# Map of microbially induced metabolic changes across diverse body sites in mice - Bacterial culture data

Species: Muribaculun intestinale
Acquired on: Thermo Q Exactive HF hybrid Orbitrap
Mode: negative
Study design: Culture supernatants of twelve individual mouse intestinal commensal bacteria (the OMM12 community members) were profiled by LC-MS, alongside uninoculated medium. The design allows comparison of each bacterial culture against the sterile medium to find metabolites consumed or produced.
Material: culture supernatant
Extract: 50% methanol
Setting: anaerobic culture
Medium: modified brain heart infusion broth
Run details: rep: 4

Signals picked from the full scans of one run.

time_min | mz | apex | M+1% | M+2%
8.78 | 248.908 | 1.3e4 | - | -
8.79 | 251.912 | 5.1e4 | - | -
8.79 | 96.987 | 2.8e4 | - | -
8.79 | 78.946 | 2.3e4 | - | -
8.79 | 549.178 | 2.1e4 | - | -
8.79 | 117.019 | 2.1e4 | - | -
8.79 | 149.045 | 2.0e4 | - | -
8.79 | 550.189 | 1.7e4 | 51 | -
8.79 | 515.318 | 1.6e4 | - | -
8.79 | 306.967 | 1.3e4 | - | -
8.79 | 288.108 | 1.2e4 | - | -
8.80 | 275.124 | 6.2e4 | - | -
8.80 | 296.064 | 4.3e4 | 14 | 30
8.80 | 304.913 | 3.2e4 | - | -
8.80 | 121.029 | 1.7e4 | - | -
8.82 | 178.948 | 6.8e4 | - | -
8.82 | 242.942 | 3.3e4 | - | -
8.82 | 215.066 | 2.3e4 | - | -
8.82 | 195.905 | 1.6e4 | - | -
8.83 | 117.928 | 9.4e4 | 7 | -
8.83 | 171.910 | 7.2e4 | - | -
8.83 | 282.156 | 5.3e4 | - | -
8.83 | 114.934 | 4.4e4 | - | -
8.84 | 117.919 | 4.4e4 | - | -
8.84 | 174.913 | 1.2e4 | - | -
8.85 | 100.926 | 3.9e4 | - | -
8.85 | 273.192 | 2.2e4 | - | -
8.85 | 301.198 | 1.4e4 | - | -
8.87 | 118.926 | 1.9e4 | - | -
8.88 | 97.931 | 2.1e4 | - | -
8.89 | 188.949 | 2.4e4 | - | -
8.89 | 530.292 | 1.8e4 | - | -
8.92 | 100.926 | 3.9e4 | - | -
8.92 | 145.931 | 3.7e4 | - | -
8.92 | 273.977 | 1.6e4 | 13 | -
8.92 | 390.869 | 1.4e4 | - | -
8.92 | 362.874 | 1.3e4 | - | -
8.93 | 201.957 | 1.1e5 | 5 | 3
8.93 | 132.867 | 9.3e4 | - | -
8.93 | 134.864 | 5.3e4 | - | -
8.93 | 146.923 | 5.0e4 | - | -
8.93 | 134.865 | 3.0e4 | - | -
8.93 | 97.931 | 2.1e4 | - | -
8.93 | 136.862 | 2.0e4 | - | -
8.93 | 115.897 | 1.7e4 | - | -
8.93 | 162.838 | 1.4e4 | - | -
8.93 | 176.960 | 1.3e4 | - | -
8.93 | 245.946 | 1.3e4 | - | -
8.93 | 202.957 | 1.2e4 | - | -
8.94 | 243.967 | 7.6e4 | 8 | -
8.94 | 172.946 | 1.4e4 | - | -
8.94 | 569.681 | 1.3e4 | 61 | -
8.95 | 100.926 | 5.7e4 | - | -
8.97 | 578.686 | 3.9e4 | 41 | -
8.97 | 146.927 | 1.5e4 | - | -
8.99 | 145.926 | 2.0e4 | - | -
8.99 | 157.967 | 1.5e4 | - | -
9.00 | 102.932 | 9.9e4 | - | -
9.00 | 142.928 | 9.7e4 | - | -
9.00 | 331.106 | 2.6e4 | - | -
9.02 | 160.935 | 1.8e4 | - | -
9.02 | 115.944 | 1.7e4 | - | -
9.03 | 119.924 | 1.3e4 | - | -
9.06 | 100.914 | 2.2e4 | - | -
9.06 | 115.897 | 2.0e4 | - | -
9.08 | 224.802 | 2.1e4 | - | -
9.09 | 146.921 | 5.3e4 | - | -
9.09 | 101.941 | 2.3e4 | - | -
9.12 | 83.930 | 1.7e4 | - | -
9.13 | 117.924 | 2.3e4 | - | -
9.13 | 115.897 | 1.8e4 | - | -
9.13 | 119.924 | 1.4e4 | - | -
9.14 | 100.926 | 6.0e4 | - | -
9.14 | 183.933 | 5.8e4 | - | -
9.16 | 100.914 | 2.1e4 | - | -
9.17 | 146.927 | 2.0e4 | - | -
9.19 | 102.937 | 2.0e4 | - | -
9.21 | 115.943 | 1.9e4 | - | -
9.22 | 101.941 | 2.6e4 | - | -
9.22 | 100.914 | 2.3e4 | - | -
9.23 | 100.952 | 2.2e4 | - | -
9.26 | 119.924 | 1.4e4 | - | -
9.27 | 101.924 | 1.6e4 | - | -
9.28 | 100.926 | 6.2e4 | - | -
9.28 | 100.914 | 2.2e4 | - | -
9.30 | 193.926 | 2.7e4 | - | -
9.30 | 331.106 | 2.2e4 | - | -
9.30 | 146.927 | 2.0e4 | - | -
9.30 | 90.933 | 1.9e4 | - | -
9.30 | 155.873 | 1.2e4 | - | -
9.31 | 97.931 | 3.1e4 | - | -
9.31 | 129.936 | 3.0e4 | - | -
9.31 | 144.890 | 1.2e4 | - | -
9.32 | 100.914 | 1.9e4 | - | -
9.35 | 100.926 | 6.5e4 | - | -
9.35 | 101.941 | 3.1e4 | - | -
9.35 | 331.107 | 2.0e4 | - | -
9.36 | 83.931 | 1.6e4 | - | -
9.38 | 158.900 | 1.6e4 | - | -
9.40 | 100.926 | 5.2e4 | - | -
9.40 | 100.952 | 2.1e4 | - | -
9.41 | 78.959 | 2.1e4 | - | -
9.42 | 226.829 | 2.8e4 | - | -
9.50 | 135.894 | 6.7e4 | - | -
9.50 | 100.926 | 5.8e4 | - | -
9.50 | 331.107 | 1.9e4 | - | -
9.51 | 114.934 | 3.3e4 | - | -
9.54 | 96.969 | 6.6e4 | - | -
9.54 | 189.920 | 2.6e4 | - | -
9.54 | 100.914 | 1.9e4 | - | -
9.54 | 119.924 | 1.4e4 | - | -
9.55 | 103.040 | 1.4e4 | - | -
9.60 | 96.969 | 5.4e4 | - | -
9.60 | 115.897 | 1.3e4 | - | -
9.61 | 149.936 | 3.2e4 | - | -
9.61 | 132.900 | 2.7e4 | - | -
9.61 | 137.891 | 1.9e4 | - | -
9.61 | 331.106 | 1.7e4 | - | -
9.62 | 145.931 | 2.1e4 | - | -
9.65 | 115.897 | 1.7e4 | - | -
9.66 | 100.926 | 4.4e4 | - | -
9.66 | 136.892 | 1.5e4 | - | -
9.67 | 146.927 | 1.8e4 | - | -
9.71 | 117.919 | 6.6e4 | - | -
9.71 | 145.931 | 2.1e4 | - | -
9.73 | 97.931 | 2.5e4 | - | -
9.74 | 312.835 | 3.7e4 | 26 | -
9.74 | 174.926 | 1.3e4 | - | -
9.76 | 117.928 | 6.4e4 | - | -
9.76 | 100.926 | 4.4e4 | - | -
9.76 | 101.941 | 2.3e4 | - | -
9.78 | 226.829 | 3.4e4 | - | -
9.78 | 117.055 | 1.2e4 | - | -
9.79 | 328.809 | 3.1e4 | - | -
9.79 | 146.927 | 1.6e4 | - | -
9.80 | 145.931 | 2.1e4 | - | -
9.80 | 179.891 | 1.2e4 | - | -
9.81 | 100.952 | 1.6e4 | - | -
9.84 | 100.914 | 1.7e4 | - | -
9.85 | 114.934 | 2.6e4 | - | -
9.86 | 161.045 | 2.0e4 | - | -
9.86 | 179.055 | 1.4e4 | - | -
9.88 | 117.928 | 5.6e4 | - | -
9.88 | 96.969 | 3.4e4 | - | -
9.89 | 119.907 | 4.4e4 | - | -
9.90 | 100.914 | 1.5e4 | - | -
9.91 | 117.919 | 5.5e4 | - | -
9.94 | 207.836 | 4.2e4 | - | -
9.94 | 195.050 | 1.7e4 | - | -
9.97 | 116.035 | 3.5e4 | - | -
9.98 | 145.931 | 1.3e4 | - | -
10.00 | 100.926 | 4.4e4 | - | -
10.03 | 101.941 | 1.9e4 | - | -
10.03 | 331.107 | 1.4e4 | - | -
10.07 | 117.919 | 5.0e4 | - | -
10.09 | 145.931 | 1.4e4 | - | -
10.09 | 117.924 | 1.3e4 | - | -
10.13 | 100.926 | 3.5e4 | - | -
10.13 | 100.914 | 1.3e4 | - | -
10.14 | 142.928 | 6.2e4 | - | -
10.14 | 97.931 | 1.7e4 | - | -
10.17 | 145.931 | 1.4e4 | - | -
10.18 | 101.941 | 1.8e4 | - | -
10.19 | 331.106 | 1.3e4 | - | -
10.21 | 96.969 | 2.3e4 | - | -
10.24 | 114.934 | 1.8e4 | - | -
10.27 | 101.941 | 1.6e4 | - | -
10.29 | 117.928 | 3.8e4 | - | -
10.29 | 125.873 | 2.2e4 | - | -
10.31 | 127.870 | 1.4e4 | - | -
10.34 | 116.035 | 2.8e4 | - | -
10.34 | 209.833 | 2.2e4 | - | -
10.37 | 114.934 | 1.5e4 | - | -
10.40 | 215.867 | 6.5e4 | - | -
10.41 | 180.973 | 1.5e4 | - | -
10.47 | 117.919 | 3.4e4 | - | -
10.47 | 114.934 | 1.5e4 | - | -
10.48 | 207.836 | 7.2e4 | - | -
10.48 | 96.969 | 1.7e4 | - | -
10.48 | 101.941 | 1.5e4 | - | -
10.50 | 205.839 | 7.9e4 | - | -
10.52 | 116.035 | 2.2e4 | - | -
10.55 | 225.896 | 2.8e4 | - | -
10.60 | 171.946 | 2.0e4 | - | -
10.60 | 101.941 | 1.4e4 | - | -
10.61 | 116.035 | 2.3e4 | - | -
10.65 | 217.864 | 4.0e4 | 4 | -
10.74 | 116.035 | 2.4e4 | - | -
10.77 | 116.035 | 2.2e4 | - | -
10.85 | 96.969 | 1.4e4 | - | -
10.86 | 207.836 | 6.0e4 | - | -
10.86 | 101.941 | 1.2e4 | - | -
10.89 | 257.818 | 1.4e4 | - | -
10.91 | 197.807 | 4.3e4 | - | -
10.91 | 117.928 | 2.4e4 | 10 | -
10.91 | 199.804 | 2.1e4 | - | -
10.91 | 255.821 | 1.6e4 | - | -
10.94 | 195.810 | 3.2e4 | - | -
11.00 | 116.035 | 2.3e4 | - | -
11.03 | 117.928 | 2.5e4 | - | -
11.08 | 116.035 | 2.2e4 | 6 | -
11.12 | 119.907 | 2.8e4 | - | -
11.14 | 142.928 | 3.5e4 | - | -
11.22 | 100.926 | 1.7e4 | - | -
11.27 | 100.926 | 1.7e4 | - | -
11.34 | 117.919 | 2.7e4 | - | -
11.36 | 116.035 | 2.2e4 | - | -
11.37 | 100.926 | 1.6e4 | - | -
11.42 | 119.907 | 2.5e4 | - | -
11.42 | 114.934 | 1.2e4 | - | -
11.44 | 142.928 | 3.8e4 | - | -
11.48 | 100.926 | 1.5e4 | - | -
11.68 | 117.919 | 2.8e4 | - | -
11.68 | 331.106 | 1.2e4 | 14 | -
11.70 | 116.035 | 2.0e4 | - | -
11.73 | 119.907 | 2.6e4 | - | -
11.75 | 100.926 | 1.6e4 | 8 | -
11.76 | 192.928 | 3.9e4 | - | -
11.76 | 117.928 | 2.5e4 | - | -
11.81 | 116.035 | 2.3e4 | - | -
11.85 | 192.928 | 3.7e4 | - | -
11.87 | 117.928 | 2.5e4 | - | -
11.89 | 114.934 | 1.2e4 | - | -
11.92 | 100.926 | 1.4e4 | - | -
